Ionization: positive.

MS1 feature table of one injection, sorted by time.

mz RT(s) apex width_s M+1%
115.967 836 2.6e1 5 -
140.998 837 3.8e1 3 -
241.885 837 1.9e1 4 -
223.982 838 2.0e1 9 -
182.964 839 4.1e1 2 -
113.019 839 3.4e1 55 -
101.012 839 9.1e0 3 -
618.369 839 6.4e0 5 -
426.388 840 7.1e0 5 -
101.972 840 7.1e0 5 -
186.976 841 3.7e1 5 -
578.521 841 1.1e1 3 -
141.000 841 4.9e1 5 -
185.987 841 8.0e0 5 -
438.372 842 9.1e0 4 -
186.980 844 4.2e1 9 -
115.967 844 2.6e1 5 -
452.377 844 9.7e0 3 -
241.880 845 1.9e1 4 -
145.961 845 2.6e1 4 -
562.485 846 8.1e0 4 -
115.971 847 3.1e1 22 -
165.991 847 2.1e1 12 -
113.969 847 1.5e1 4 -
101.511 847 1.2e1 6 -
145.955 847 2.7e1 18 -
604.528 847 8.2e0 5 -
335.140 848 3.5e1 4 -
256.902 848 1.1e1 3 -
581.567 848 8.1e0 3 -
101.975 848 7.1e0 5 -
243.881 849 4.1e1 13 -
550.505 849 1.3e1 3 -
560.475 849 8.1e0 4 -
570.433 849 8.1e0 5 -
161.970 849 7.1e0 4 -
140.998 850 4.2e1 11 -
145.956 850 2.6e1 4 -
285.911 850 6.1e0 6 -
286.892 851 1.0e1 3 -
715.155 851 8.1e0 3 -
567.535 851 6.6e0 5 -
100.963 852 6.2e0 6 -
490.416 852 9.1e0 5 -
711.420 853 5.3e1 7 -
734.411 853 4.9e1 4 -
384.180 853 3.6e1 3 -
497.280 853 2.8e1 3 -
385.168 853 2.2e1 7 -
457.201 853 8.1e0 8 -
712.410 854 2.2e1 7 45
102.135 854 8.1e0 5 -
142.990 854 1.7e1 7 -
634.596 854 8.1e0 6 -
101.513 855 1.5e1 6 -
256.908 855 1.5e1 4 -
284.903 855 2.6e1 6 -
633.374 855 2.2e1 3 -
510.450 855 8.1e0 6 -
337.252 856 1.5e1 8 -
506.439 856 1.3e1 4 -
570.448 856 8.1e0 5 -
433.229 856 1.1e1 3 -
156.992 856 1.1e1 5 -
533.368 856 9.1e0 3 -
384.170 857 3.4e1 3 -
263.232 857 1.4e1 2 -
729.443 857 8.1e0 3 -
599.374 858 4.7e1 5 -
615.374 858 2.4e1 5 -
554.530 858 1.2e1 7 -
313.903 858 1.0e1 5 -
490.395 858 8.1e0 4 -
617.377 858 3.3e1 5 -
115.971 858 2.7e1 12 -
145.959 858 2.3e1 5 -
149.031 858 1.1e1 3 -
144.981 858 1.0e1 10 -
156.987 859 9.1e0 3 -
650.613 859 1.2e1 4 -
114.020 860 1.0e1 7 -
578.520 861 1.5e1 11 -
624.586 861 1.1e1 4 -
313.897 861 1.5e1 5 -
616.539 861 1.2e1 7 -
570.543 861 9.1e0 8 -
185.991 861 9.1e0 4 -
291.875 862 8.1e0 4 -
145.956 862 2.9e1 14 -
223.989 862 2.6e1 8 -
552.519 862 1.8e1 4 -
494.435 862 1.0e1 4 -
241.876 863 1.5e1 5 -
101.509 863 1.3e1 6 -
551.508 863 1.0e1 5 -
678.628 863 7.1e0 6 -
182.964 863 3.4e1 28 -
284.905 863 3.0e1 7 17
149.025 863 1.0e1 3 -
494.449 864 1.5e1 3 -
